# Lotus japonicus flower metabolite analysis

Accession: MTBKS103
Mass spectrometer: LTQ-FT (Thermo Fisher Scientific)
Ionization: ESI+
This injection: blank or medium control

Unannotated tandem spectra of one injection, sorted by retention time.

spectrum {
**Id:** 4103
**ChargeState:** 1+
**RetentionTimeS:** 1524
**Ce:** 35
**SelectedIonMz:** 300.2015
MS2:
283.1587 ... 100 / 284.2617 ... 5
}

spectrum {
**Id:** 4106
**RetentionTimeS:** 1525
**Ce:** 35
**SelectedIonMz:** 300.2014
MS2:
283.1544 ... 100 / 284.2766 ... 7
}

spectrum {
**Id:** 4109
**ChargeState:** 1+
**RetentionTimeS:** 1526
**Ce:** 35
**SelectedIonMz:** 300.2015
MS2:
283.0983 ... 100 / 284.1491 ... 4
}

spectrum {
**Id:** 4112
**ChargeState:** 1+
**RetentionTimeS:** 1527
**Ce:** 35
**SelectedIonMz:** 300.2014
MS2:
283.1295 ... 100 / 284.2495 ... 8
}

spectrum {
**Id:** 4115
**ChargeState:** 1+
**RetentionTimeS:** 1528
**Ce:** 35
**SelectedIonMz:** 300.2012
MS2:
283.1434 ... 100 / 284.1349 ... 5
}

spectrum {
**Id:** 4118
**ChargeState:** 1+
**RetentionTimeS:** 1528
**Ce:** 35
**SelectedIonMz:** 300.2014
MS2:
283.1815 ... 100 / 284.2444 ... 7
}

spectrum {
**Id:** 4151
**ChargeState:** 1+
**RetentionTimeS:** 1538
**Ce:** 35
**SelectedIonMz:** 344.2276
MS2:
327.1958 ... 100 / 328.2025 ... 9
}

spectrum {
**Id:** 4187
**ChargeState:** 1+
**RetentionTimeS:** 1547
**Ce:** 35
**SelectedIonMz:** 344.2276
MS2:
327.1750 ... 100 / 328.2403 ... 8
}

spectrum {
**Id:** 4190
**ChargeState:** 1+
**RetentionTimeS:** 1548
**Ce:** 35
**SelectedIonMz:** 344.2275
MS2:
327.1747 ... 100 / 328.2164 ... 6
}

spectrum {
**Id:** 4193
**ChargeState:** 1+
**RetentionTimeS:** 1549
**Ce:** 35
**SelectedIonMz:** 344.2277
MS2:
327.2239 ... 100 / 328.2468 ... 8
}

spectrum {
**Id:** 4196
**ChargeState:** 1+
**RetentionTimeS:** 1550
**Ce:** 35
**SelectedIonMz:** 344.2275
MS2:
327.1726 ... 100 / 328.2703 ... 9
}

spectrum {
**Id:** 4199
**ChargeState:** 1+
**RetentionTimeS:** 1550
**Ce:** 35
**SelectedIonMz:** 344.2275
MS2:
327.1619 ... 100 / 328.3209 ... 8
}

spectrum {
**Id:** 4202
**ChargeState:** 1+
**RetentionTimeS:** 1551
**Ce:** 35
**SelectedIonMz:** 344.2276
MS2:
327.1609 ... 100 / 328.1772 ... 9
}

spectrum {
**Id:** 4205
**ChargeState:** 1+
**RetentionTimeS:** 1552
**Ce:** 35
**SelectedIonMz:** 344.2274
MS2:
327.2094 ... 100 / 328.2708 ... 8
}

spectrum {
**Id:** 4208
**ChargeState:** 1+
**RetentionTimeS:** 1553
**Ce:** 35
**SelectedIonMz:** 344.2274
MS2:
327.2166 ... 100 / 328.2912 ... 7
}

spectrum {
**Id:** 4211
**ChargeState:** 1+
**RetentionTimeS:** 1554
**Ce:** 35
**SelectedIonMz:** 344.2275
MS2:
327.1631 ... 100 / 328.3104 ... 7
}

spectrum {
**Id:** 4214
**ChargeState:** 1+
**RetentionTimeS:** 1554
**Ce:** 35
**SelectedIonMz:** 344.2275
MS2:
327.1415 ... 100 / 328.1795 ... 7
}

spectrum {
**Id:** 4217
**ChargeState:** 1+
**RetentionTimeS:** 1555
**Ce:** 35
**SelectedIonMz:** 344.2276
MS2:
327.1945 ... 100 / 328.2971 ... 9
}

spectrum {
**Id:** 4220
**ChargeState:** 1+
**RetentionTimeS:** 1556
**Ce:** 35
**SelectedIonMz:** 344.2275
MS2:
327.1991 ... 100 / 328.1570 ... 7
}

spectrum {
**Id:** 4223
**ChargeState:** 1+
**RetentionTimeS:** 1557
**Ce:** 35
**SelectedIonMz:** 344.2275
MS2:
327.2034 ... 100 / 328.2187 ... 7
}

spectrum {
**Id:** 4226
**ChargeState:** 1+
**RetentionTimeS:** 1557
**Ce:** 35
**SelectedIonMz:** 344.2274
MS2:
327.1689 ... 100 / 328.1680 ... 8
}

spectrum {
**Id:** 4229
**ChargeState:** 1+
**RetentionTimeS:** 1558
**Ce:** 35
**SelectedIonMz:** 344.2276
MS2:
327.1355 ... 100 / 328.2738 ... 9
}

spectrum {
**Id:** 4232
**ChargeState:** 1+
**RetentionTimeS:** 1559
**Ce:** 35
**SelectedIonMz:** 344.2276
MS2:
327.1519 ... 100 / 328.1821 ... 8
}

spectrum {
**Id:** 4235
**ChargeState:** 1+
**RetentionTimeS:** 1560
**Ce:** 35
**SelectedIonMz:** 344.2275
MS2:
327.1661 ... 100 / 328.1981 ... 7
}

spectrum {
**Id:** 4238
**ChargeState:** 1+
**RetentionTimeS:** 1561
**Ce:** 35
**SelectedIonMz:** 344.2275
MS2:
327.2256 ... 100 / 328.2523 ... 9
}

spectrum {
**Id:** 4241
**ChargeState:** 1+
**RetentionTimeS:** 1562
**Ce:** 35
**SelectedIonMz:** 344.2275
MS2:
327.1514 ... 100 / 328.2794 ... 9
}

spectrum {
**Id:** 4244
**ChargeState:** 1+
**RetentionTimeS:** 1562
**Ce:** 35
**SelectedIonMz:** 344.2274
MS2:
327.1836 ... 100 / 328.2967 ... 7
}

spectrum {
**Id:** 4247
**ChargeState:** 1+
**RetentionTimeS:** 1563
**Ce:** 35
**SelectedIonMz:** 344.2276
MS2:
327.1561 ... 100 / 328.3041 ... 7
}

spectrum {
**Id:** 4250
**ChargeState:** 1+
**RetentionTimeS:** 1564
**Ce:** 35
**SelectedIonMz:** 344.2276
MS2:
327.2078 ... 100 / 328.2777 ... 8
}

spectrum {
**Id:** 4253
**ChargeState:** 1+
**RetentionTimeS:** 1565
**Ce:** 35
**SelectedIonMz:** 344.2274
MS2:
327.1765 ... 100 / 328.1805 ... 7
}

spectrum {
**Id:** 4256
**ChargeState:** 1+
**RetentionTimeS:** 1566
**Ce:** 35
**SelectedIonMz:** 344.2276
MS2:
327.2078 ... 100 / 328.3040 ... 9
}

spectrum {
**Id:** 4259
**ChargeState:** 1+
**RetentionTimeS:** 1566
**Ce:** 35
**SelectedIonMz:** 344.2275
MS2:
327.2007 ... 100 / 328.1415 ... 8
}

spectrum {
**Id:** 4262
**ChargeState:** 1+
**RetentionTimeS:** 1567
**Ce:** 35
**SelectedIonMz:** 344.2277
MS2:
327.1348 ... 100 / 328.1842 ... 6
}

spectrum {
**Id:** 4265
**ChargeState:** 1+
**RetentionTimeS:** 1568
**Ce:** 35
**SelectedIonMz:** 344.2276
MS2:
327.1427 ... 100 / 328.1736 ... 9
}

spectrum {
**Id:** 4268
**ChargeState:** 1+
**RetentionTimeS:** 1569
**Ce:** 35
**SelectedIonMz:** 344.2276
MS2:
327.1747 ... 100 / 328.2176 ... 6
}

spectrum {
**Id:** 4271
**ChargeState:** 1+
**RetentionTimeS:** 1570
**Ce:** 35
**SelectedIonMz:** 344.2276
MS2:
327.1858 ... 100 / 328.2757 ... 8
}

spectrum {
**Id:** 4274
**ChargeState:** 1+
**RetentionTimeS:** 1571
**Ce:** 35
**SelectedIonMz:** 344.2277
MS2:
327.1158 ... 100 / 328.1456 ... 9
}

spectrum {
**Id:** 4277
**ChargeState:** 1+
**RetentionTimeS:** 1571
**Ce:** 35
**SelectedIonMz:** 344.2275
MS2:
327.1565 ... 100 / 328.1930 ... 8
}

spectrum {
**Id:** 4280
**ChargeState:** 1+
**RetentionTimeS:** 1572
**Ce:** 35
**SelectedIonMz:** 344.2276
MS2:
327.1883 ... 100 / 328.2783 ... 8
}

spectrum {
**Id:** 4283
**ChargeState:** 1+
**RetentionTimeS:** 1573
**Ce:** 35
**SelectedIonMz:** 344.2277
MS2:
327.1616 ... 100 / 328.1741 ... 9
}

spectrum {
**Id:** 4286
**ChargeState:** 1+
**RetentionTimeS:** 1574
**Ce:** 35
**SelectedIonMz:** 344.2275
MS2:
327.1980 ... 100 / 328.2212 ... 8
}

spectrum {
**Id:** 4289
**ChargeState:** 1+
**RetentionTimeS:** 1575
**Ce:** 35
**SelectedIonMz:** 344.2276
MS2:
327.1800 ... 100 / 328.1497 ... 9
}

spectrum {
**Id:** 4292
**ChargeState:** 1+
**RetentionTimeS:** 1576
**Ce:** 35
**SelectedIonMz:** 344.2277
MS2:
327.1756 ... 100 / 328.2090 ... 8
}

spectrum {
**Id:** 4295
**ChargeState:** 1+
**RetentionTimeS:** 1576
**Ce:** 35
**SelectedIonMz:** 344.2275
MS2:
327.1786 ... 100 / 328.1765 ... 9
}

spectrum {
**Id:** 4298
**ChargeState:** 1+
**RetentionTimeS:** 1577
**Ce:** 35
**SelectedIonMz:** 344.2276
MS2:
327.1987 ... 100 / 328.2913 ... 6
}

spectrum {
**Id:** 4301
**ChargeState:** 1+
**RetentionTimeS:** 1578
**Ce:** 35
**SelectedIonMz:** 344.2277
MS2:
327.2099 ... 100 / 328.2246 ... 8
}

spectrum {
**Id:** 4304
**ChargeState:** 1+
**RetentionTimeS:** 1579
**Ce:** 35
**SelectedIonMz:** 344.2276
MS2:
327.1661 ... 100 / 328.2029 ... 10
}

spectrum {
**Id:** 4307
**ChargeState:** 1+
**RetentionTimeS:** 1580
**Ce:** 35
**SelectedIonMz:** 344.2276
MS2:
327.1221 ... 100 / 328.2754 ... 9
}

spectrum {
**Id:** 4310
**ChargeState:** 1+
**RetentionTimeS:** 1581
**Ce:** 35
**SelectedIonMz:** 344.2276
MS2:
327.1836 ... 100 / 328.1592 ... 8
}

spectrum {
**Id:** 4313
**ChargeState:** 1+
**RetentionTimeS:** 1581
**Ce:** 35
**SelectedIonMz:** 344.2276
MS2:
327.1202 ... 100 / 328.2997 ... 5
}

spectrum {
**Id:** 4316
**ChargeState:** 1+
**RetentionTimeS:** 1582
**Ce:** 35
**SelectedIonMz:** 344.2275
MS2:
327.2100 ... 100 / 328.1812 ... 8
}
